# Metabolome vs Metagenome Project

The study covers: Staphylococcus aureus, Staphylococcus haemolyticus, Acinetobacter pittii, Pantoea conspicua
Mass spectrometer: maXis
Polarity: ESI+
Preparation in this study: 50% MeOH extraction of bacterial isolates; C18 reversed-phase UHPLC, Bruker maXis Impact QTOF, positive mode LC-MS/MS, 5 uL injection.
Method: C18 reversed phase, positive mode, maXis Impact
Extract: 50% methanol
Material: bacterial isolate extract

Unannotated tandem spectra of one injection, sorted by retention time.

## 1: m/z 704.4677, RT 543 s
strong (>30%): 563.460 702.397 702.900
medium (5-30%): 95.078 97.092 121.092 123.107 135.109 194.989 233.207 239.218 251.215 282.261 564.463 565.474 566.481
weak (<5%): 109.090 163.138 283.263 313.249 325.248 438.262

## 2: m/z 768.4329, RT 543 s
strong (>30%): 768.433
medium (5-30%): 163.997 194.988 198.959 284.153 437.159
weak (<5%): 87.038 89.057 144.078 177.103 254.180 291.208 299.215 487.277 489.273 506.968 577.476 578.476 579.511 621.332 702.404 766.404

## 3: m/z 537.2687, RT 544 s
strong (>30%): 537.270
medium (5-30%): 101.066 102.061 111.108 117.048 125.047 177.061 181.101 205.063 208.987 225.029 256.242 283.239 284.279 311.271 355.130 458.355 495.150 495.256 524.470 535.289 535.385

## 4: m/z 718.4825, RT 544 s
strong (>30%): 577.474
medium (5-30%): 95.079 109.091 123.106 133.077 137.123 194.989 239.217 265.232 282.258 308.273 313.246 380.226 467.280 549.441 554.333 575.452 578.477 579.484
weak (<5%): 151.137 221.116 716.717

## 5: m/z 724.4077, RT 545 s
strong (>30%): 724.405
medium (5-30%): 163.997 241.067 445.192 550.444 563.462 564.460 585.438 683.408 684.411
weak (<5%): 131.078 229.087 247.817 272.154 419.206 549.435 551.461 553.464 595.306 628.858 632.887 719.131

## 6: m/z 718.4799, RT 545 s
strong (>30%): 577.473 578.473
medium (5-30%): 95.076 115.064 175.117 177.096 194.988 239.217 265.234 282.249 308.272 325.243 339.262 549.448 550.460 575.456 576.449 578.548 579.479 580.487 715.378 716.453

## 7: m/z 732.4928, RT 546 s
strong (>30%): 591.484 592.487
medium (5-30%): 83.085 93.062 95.078 589.468 593.494 729.442
weak (<5%): 109.094 111.106 123.106 131.075 135.109 137.120 239.218 265.231 279.241 339.255 353.278 583.341 588.453 728.934

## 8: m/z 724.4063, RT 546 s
strong (>30%): 724.406
medium (5-30%): 89.054 120.958 155.091 163.995 198.960 223.051 233.151 241.059 365.244 401.173 523.288 549.448 550.457 551.240 563.457 585.433 586.444 587.450 683.406 684.412 722.663

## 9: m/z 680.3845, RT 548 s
strong (>30%): 680.382
medium (5-30%): 101.051 190.107 193.051 198.957 224.036 226.112 243.099 310.280 331.141 375.167 398.685 415.226 537.446 538.447 539.444 551.657 568.252 582.346 612.649 652.923 670.894

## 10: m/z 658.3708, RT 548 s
strong (>30%): 658.370
medium (5-30%): 99.071 102.065 116.058 124.069 133.077 138.088 143.101 168.093 177.147 183.121 232.105 239.117 257.907 285.224 287.138 300.925 397.677 467.715 519.397 580.625 612.373

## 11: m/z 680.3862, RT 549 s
strong (>30%): 680.389
medium (5-30%): 95.079 117.085 131.080 133.076 171.055 183.105 221.125 239.220 243.128 277.925 285.223 299.242 351.703 389.225 400.226 507.309 527.314 537.444 577.326 591.334 677.415

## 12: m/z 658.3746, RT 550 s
strong (>30%): 658.373
medium (5-30%): 133.078 146.082 153.045 172.039 175.125 177.100 186.871 271.134 287.119 295.117 339.230 357.866 385.153 391.152 395.901 467.273 519.401 590.034 612.858 655.954 656.679

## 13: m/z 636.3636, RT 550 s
strong (>30%): 636.365
medium (5-30%): 89.053 122.053 131.064 146.082 235.133 271.219 283.239 295.087 301.883 309.130 371.222 423.037 496.298 496.332 496.799 512.970 525.324 537.958 554.347 593.695 629.295

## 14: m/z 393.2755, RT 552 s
strong (>30%): 149.015 393.274
medium (5-30%): 109.095 121.017 150.020 167.022 281.158 349.216
weak (<5%): 83.084 89.055 93.093 105.057 132.077 191.097 264.085 273.175 291.266 314.764 324.008 391.206 391.258 391.333

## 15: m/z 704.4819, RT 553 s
strong (>30%): 563.470
medium (5-30%): 109.093 239.221 325.251 564.474 565.483 566.490 702.401
weak (<5%): 81.064 83.081 95.080 97.096 123.109 135.112 194.992 233.214 251.221 280.244 282.264 294.266 313.258 702.918

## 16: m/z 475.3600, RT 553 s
strong (>30%): 361.174 475.360
medium (5-30%): 134.997 136.061 181.067 225.057 227.053 242.835 244.837 249.054 250.050 305.114 310.295 362.175 417.232 467.284
weak (<5%): 121.010 152.986 202.895 237.135 330.192 347.205

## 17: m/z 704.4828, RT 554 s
strong (>30%): 563.471 564.475
medium (5-30%): 95.081 135.108 233.214 239.223 282.261 294.262 325.257 565.482 566.489 702.410 702.915
weak (<5%): 81.065 83.079 97.097 109.094 121.096 194.995 253.238 313.260 327.266

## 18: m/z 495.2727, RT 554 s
strong (>30%): 495.273
medium (5-30%): 184.878
weak (<5%): 121.011 158.955 196.009 220.179 223.091 224.894 240.253 242.275 243.179 310.294 355.718 363.172 407.090 419.105 448.199 453.263 462.233 475.906 492.276 493.256

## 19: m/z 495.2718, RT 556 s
strong (>30%): 495.271
medium (5-30%): 93.053 125.083 129.083 144.055 158.954 174.022 184.878 188.111 215.052 242.272 257.144 270.304 275.120 275.315 297.775 301.339 329.181 340.794 382.318 493.311 493.736

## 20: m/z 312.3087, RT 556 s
strong (>30%): 312.309
medium (5-30%): 96.078 102.086 238.128 263.120 269.286 271.251 277.214
weak (<5%): 95.076 107.078 111.072 114.086 116.094 130.115 159.112 165.085 182.064 186.172 228.139 273.165 273.270 308.686

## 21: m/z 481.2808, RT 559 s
strong (>30%): 481.281
medium (5-30%): 123.114 149.131 155.069 159.030 184.888 201.921 203.169 223.108 224.068 230.089 235.262 262.943 275.114 283.265 293.208 326.240 377.270 405.179 412.700 426.997 479.427

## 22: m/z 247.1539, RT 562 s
strong (>30%): 124.080
medium (5-30%): 68.888 107.054 120.072 123.994 125.061 125.084 133.096 135.099 148.079 149.082 152.044 155.079 159.070 165.107 176.113 180.130 187.134 188.128 189.105 245.124
weak (<5%): 137.144

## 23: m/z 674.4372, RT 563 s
strong (>30%): 95.082 299.242 533.426 534.431
medium (5-30%): 91.049 109.094 145.059 151.137 172.085 175.124 186.115 217.179 222.119 233.164 268.248 285.227 346.814 408.242 438.389 447.258 466.328 583.364

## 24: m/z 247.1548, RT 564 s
strong (>30%): 124.080 148.081
medium (5-30%): 64.903 80.055 83.055 103.050 106.061 107.055 118.120 124.103 125.080 133.092 135.074 143.077 145.057 149.086 165.105 168.067 177.078 189.103 190.081 216.128

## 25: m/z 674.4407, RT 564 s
strong (>30%): 299.245 300.246 533.429
medium (5-30%): 95.080 133.079 151.141 157.100 211.194 217.188 235.193 254.243 268.246 375.722 409.754 459.955 534.443 535.441 545.323 574.817 577.492 585.009 616.363

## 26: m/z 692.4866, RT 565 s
strong (>30%): 549.459 551.474 552.476
medium (5-30%): 97.097 109.100 117.086 174.049 237.209 280.249 307.934 313.256 338.851 398.875 426.834 454.275 493.315 496.814 526.338 550.466 553.478 554.843 561.993

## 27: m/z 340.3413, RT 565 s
strong (>30%): 340.340
medium (5-30%): 79.050 81.065 100.078 111.073 114.083 121.097 155.885 202.155 218.863 223.148 268.173 284.281 285.284 296.285 301.124 338.324
weak (<5%): 157.103 184.196 197.826 210.130 296.335

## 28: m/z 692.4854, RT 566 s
strong (>30%): 551.474 552.479
medium (5-30%): 81.067 95.082 102.061 117.086 124.077 157.123 175.125 186.110 274.137 282.271 311.239 313.253 409.917 447.265 467.950 549.462 550.461 553.484 583.352 612.893

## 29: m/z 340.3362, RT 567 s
strong (>30%): 340.337
medium (5-30%): 88.068 93.064 95.078 105.028 123.037 148.076 151.066 152.889 156.069 165.099 184.888 197.103 203.053 222.211 270.290 285.271 297.148 301.114 307.724 324.150 338.319

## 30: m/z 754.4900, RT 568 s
strong (>30%): 120.960 163.999 591.490 613.483 617.518 702.909 711.443
medium (5-30%): 89.052 175.121 186.114 194.988 351.200 496.295 505.303 525.318 545.326 589.484 611.485 614.477 712.460 752.464 754.479
